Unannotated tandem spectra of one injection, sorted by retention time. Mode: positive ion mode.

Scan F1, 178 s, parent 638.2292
{"data": [[57.0705, 3], [74.0971, 100], [86.0668, 3], [89.9102, 4], [183.1616, 14], [220.2162, 6], [220.2419, 11], [229.9397, 3]]}

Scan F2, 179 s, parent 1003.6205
{"data": [[74.0971, 56], [127.9688, 6], [130.0213, 6], [138.9187, 6], [147.1855, 15], [183.1624, 100], [185.1585, 27], [401.2943, 25], [403.2890, 29], [410.9343, 5]]}

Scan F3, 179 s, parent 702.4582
{"data": [[74.0971, 100], [147.1847, 14], [183.1620, 76], [185.1589, 13], [622.7682, 6]]}

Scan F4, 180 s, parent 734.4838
{"data": [[74.0971, 100], [75.1004, 3], [147.1857, 14], [183.1624, 52], [184.1659, 3], [185.1593, 53], [186.1643, 1], [292.2291, 2], [294.2257, 4], [296.2229, 1], [303.3234, 2], [403.2886, 1], [405.2889, 2]]}

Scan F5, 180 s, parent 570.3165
{"data": [[74.0970, 77], [90.0955, 5], [96.0786, 17], [132.0552, 100], [134.0519, 26], [160.0346, 5], [183.1614, 11], [205.1424, 10], [241.1201, 7]]}

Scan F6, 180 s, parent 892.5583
{"data": [[74.0970, 67], [147.1853, 14], [172.1021, 2], [183.1623, 100], [185.1592, 14], [219.0874, 3], [219.1137, 5], [292.2285, 10], [294.2268, 3], [297.9145, 2], [303.3302, 2], [401.2943, 21], [403.2924, 13], [583.2156, 2]]}

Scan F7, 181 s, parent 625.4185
{"data": [[74.0970, 100], [75.1004, 3], [95.1153, 2], [122.8609, 2], [147.1856, 11], [183.1625, 27], [184.1654, 2], [185.1592, 44], [185.1880, 2], [223.0616, 3]]}

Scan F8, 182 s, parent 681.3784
{"data": [[74.0971, 76], [96.0792, 6], [132.0552, 100], [134.0523, 45], [183.1621, 16], [185.1588, 9], [205.1438, 18], [207.1423, 6], [241.1203, 8], [243.1176, 13], [303.3348, 10], [352.1842, 10], [389.9121, 5], [464.7756, 5]]}

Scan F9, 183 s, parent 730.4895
{"data": [[57.0707, 1], [74.0970, 100], [147.1856, 13], [183.1623, 86], [185.1593, 17], [292.2281, 4], [294.2261, 2], [401.2955, 2], [403.2913, 2]]}

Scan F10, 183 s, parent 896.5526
{"data": [[74.0971, 95], [75.1004, 3], [147.1857, 23], [183.1623, 100], [184.1660, 6], [185.1595, 58], [292.2274, 7], [294.2249, 9], [335.2814, 4], [385.2060, 4], [401.2941, 9], [403.2918, 28], [405.2880, 11], [503.7622, 3]]}

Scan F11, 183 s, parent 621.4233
{"data": [[57.0707, 1], [74.0971, 100], [147.1857, 10], [183.1623, 49], [185.1593, 13]]}

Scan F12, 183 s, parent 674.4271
{"data": [[74.0971, 100], [128.8972, 5], [147.1857, 22], [183.1623, 90], [185.1592, 18], [261.0139, 4], [292.2293, 7], [303.3415, 9], [414.6891, 4], [483.1597, 4]]}

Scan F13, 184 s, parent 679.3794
{"data": [[74.0971, 71], [96.0788, 10], [132.0552, 100], [134.0520, 23], [147.1860, 7], [183.1625, 26], [185.1591, 9], [205.1437, 23], [221.9186, 9], [232.7350, 4], [241.1202, 13], [243.1171, 7], [350.1858, 9], [352.1842, 8]]}

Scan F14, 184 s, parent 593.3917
{"data": [[66.9016, 7], [74.0971, 100], [115.0137, 5], [140.9738, 6], [147.1860, 9], [183.1624, 42], [185.1588, 14], [200.9626, 6]]}

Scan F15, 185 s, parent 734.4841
{"data": [[57.0707, 1], [74.0971, 100], [75.1004, 3], [126.8713, 1], [147.1858, 15], [148.1889, 1], [183.1624, 50], [184.1656, 4], [185.1594, 52], [186.1624, 1], [294.2249, 3], [296.2242, 1], [403.2911, 2], [405.2909, 1]]}

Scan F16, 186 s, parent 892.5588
{"data": [[74.0971, 64], [147.1857, 16], [183.1624, 100], [185.1595, 12], [220.8111, 2], [220.8322, 4], [292.2280, 10], [401.2940, 23], [403.2907, 17]]}

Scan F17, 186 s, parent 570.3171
{"data": [[74.0970, 74], [94.9537, 4], [96.0786, 8], [132.0551, 100], [134.0523, 23], [147.1845, 5], [183.1624, 12], [205.1443, 9], [241.1240, 7], [243.1179, 7], [293.6784, 5], [303.3237, 6], [508.7374, 5]]}

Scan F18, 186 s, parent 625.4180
{"data": [[70.0658, 1], [74.0971, 100], [89.9132, 2], [126.0196, 1], [147.1855, 8], [183.1625, 26], [184.1657, 2], [185.1594, 37], [186.1622, 2], [244.7987, 1], [290.7406, 2], [341.2929, 1], [388.6749, 2]]}

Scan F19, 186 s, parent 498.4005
{"data": [[57.0707, 11], [59.0499, 15], [70.0657, 3], [74.0970, 100], [116.0707, 4], [117.0913, 6], [141.0213, 2], [194.2083, 2], [229.2491, 2], [303.3256, 4], [485.6736, 2]]}

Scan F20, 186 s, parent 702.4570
{"data": [[71.0358, 6], [74.0971, 100], [147.1855, 12], [183.1624, 78], [185.1598, 14], [411.8454, 6], [599.9009, 7], [624.8648, 6], [672.3644, 5]]}

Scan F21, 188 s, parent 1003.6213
{"data": [[74.0970, 71], [119.8370, 6], [137.8466, 5], [147.1860, 10], [183.1622, 100], [185.1595, 24], [269.9713, 5], [365.0777, 5], [401.2921, 28], [403.2900, 35], [405.2867, 8], [438.7701, 5], [491.3325, 6], [989.4976, 7]]}

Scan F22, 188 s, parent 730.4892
{"data": [[74.0970, 100], [147.1856, 14], [183.1623, 84], [185.1593, 16], [292.2285, 4], [294.2256, 2], [401.2934, 2], [403.2922, 2]]}

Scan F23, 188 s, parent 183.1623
{"data": [[56.9430, 9], [57.0706, 10], [70.0659, 5], [72.9378, 25], [74.0971, 100], [90.9482, 12], [113.9640, 69], [131.9744, 44], [138.1278, 5], [141.9588, 10], [148.9768, 5], [155.1179, 6], [155.9750, 9], [159.9691, 22]]}

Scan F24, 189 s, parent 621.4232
{"data": [[57.0707, 1], [74.0971, 100], [147.1857, 10], [183.1624, 53], [185.1595, 14]]}

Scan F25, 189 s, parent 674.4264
{"data": [[56.9351, 3], [65.9251, 2], [74.0971, 100], [147.1853, 12], [183.1623, 86], [185.1598, 16], [220.1575, 10], [270.0517, 3], [292.2283, 3]]}

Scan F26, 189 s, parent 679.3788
{"data": [[74.0970, 57], [96.0787, 8], [132.0552, 100], [134.0521, 20], [147.1862, 5], [164.0862, 4], [183.1617, 24], [185.1593, 6], [205.1429, 17], [207.1410, 5], [241.1210, 12], [243.1175, 7], [350.1856, 10], [352.1832, 4]]}

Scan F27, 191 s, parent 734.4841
{"data": [[74.0970, 100], [75.1005, 3], [147.1856, 15], [183.1623, 51], [184.1655, 4], [185.1593, 52], [186.1624, 2], [253.8030, 1], [292.2270, 1], [294.2254, 4], [296.2205, 1], [303.3312, 2], [403.2900, 1], [405.2903, 1]]}

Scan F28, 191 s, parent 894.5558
{"data": [[74.0970, 82], [118.1207, 2], [147.1857, 19], [148.0377, 2], [183.1623, 100], [185.1594, 32], [221.9214, 4], [292.2279, 6], [294.2249, 5], [364.7908, 2], [401.2936, 17], [403.2907, 29], [405.2874, 4], [808.2922, 2]]}

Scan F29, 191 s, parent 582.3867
{"data": [[70.0658, 100], [74.0971, 16], [78.0553, 2], [97.0097, 3], [156.1020, 3], [229.1550, 13], [233.0928, 3], [281.1495, 11], [287.2965, 2], [303.3379, 3], [326.2065, 15], [409.4681, 3]]}

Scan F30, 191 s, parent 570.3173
{"data": [[74.0971, 90], [79.9172, 4], [85.9811, 5], [96.0787, 17], [109.9912, 4], [132.0551, 100], [134.0521, 26], [183.1621, 15], [189.8503, 6], [205.1437, 9], [241.1201, 9], [275.9009, 5], [493.6647, 5], [524.8286, 5]]}

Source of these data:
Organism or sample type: Bacillus subtilis
This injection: treatment: sulfamethoxazole
Title: ChemProp2-Xenobiotic Metabolism
